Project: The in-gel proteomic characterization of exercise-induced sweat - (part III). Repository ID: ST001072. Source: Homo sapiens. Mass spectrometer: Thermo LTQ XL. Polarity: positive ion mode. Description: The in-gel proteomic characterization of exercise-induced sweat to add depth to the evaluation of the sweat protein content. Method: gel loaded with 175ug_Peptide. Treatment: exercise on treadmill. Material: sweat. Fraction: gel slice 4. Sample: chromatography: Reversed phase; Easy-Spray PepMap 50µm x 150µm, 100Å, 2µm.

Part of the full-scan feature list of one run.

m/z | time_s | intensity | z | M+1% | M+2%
843.769 | 683 | 1.3e3 | - | - | -
491.849 | 683 | 1.1e3 | - | - | -
575.795 | 683 | 1.1e3 | - | - | -
799.786 | 683 | 7.2e2 | - | - | -
902.712 | 683 | 7.1e2 | - | - | -
361.891 | 683 | 6.3e2 | - | - | -
448.878 | 688 | 5.3e3 | - | - | -
451.861 | 688 | 1.6e3 | - | - | -
469.890 | 688 | 1.0e3 | - | - | -
739.771 | 688 | 9.3e2 | - | - | -
527.839 | 688 | 7.4e2 | - | - | -
539.827 | 688 | 7.0e2 | - | - | -
450.875 | 688 | 6.2e2 | - | - | -
553.855 | 697 | 6.4e3 | - | - | -
535.850 | 697 | 4.7e3 | - | - | -
457.873 | 697 | 2.6e3 | - | - | -
434.907 | 697 | 2.5e3 | - | - | -
730.784 | 697 | 2.0e3 | - | - | -
595.863 | 697 | 1.6e3 | - | - | -
464.873 | 697 | 1.6e3 | - | - | -
642.811 | 697 | 1.1e3 | - | - | -
859.781 | 706 | 3.2e3 | - | - | -
606.772 | 706 | 2.7e3 | - | - | -
581.891 | 706 | 2.4e3 | - | - | -
452.854 | 706 | 2.2e3 | - | - | -
720.827 | 706 | 1.9e3 | - | - | -
487.824 | 706 | 1.9e3 | - | - | -
605.841 | 706 | 1.6e3 | - | - | -
461.849 | 706 | 1.3e3 | - | - | -
588.837 | 715 | 5.5e3 | - | - | -
772.770 | 715 | 3.7e3 | - | - | -
714.810 | 715 | 2.9e3 | - | - | -
665.808 | 715 | 2.7e3 | - | - | -
521.868 | 724 | 2.8e3 | - | - | -
591.807 | 724 | 2.6e3 | - | - | -
622.776 | 732 | 5.7e3 | - | - | -
360.915 | 732 | 5.2e3 | - | - | -
791.780 | 732 | 4.9e3 | - | - | -
875.746 | 732 | 4.7e3 | - | - | -
575.848 | 732 | 4.1e3 | - | - | -
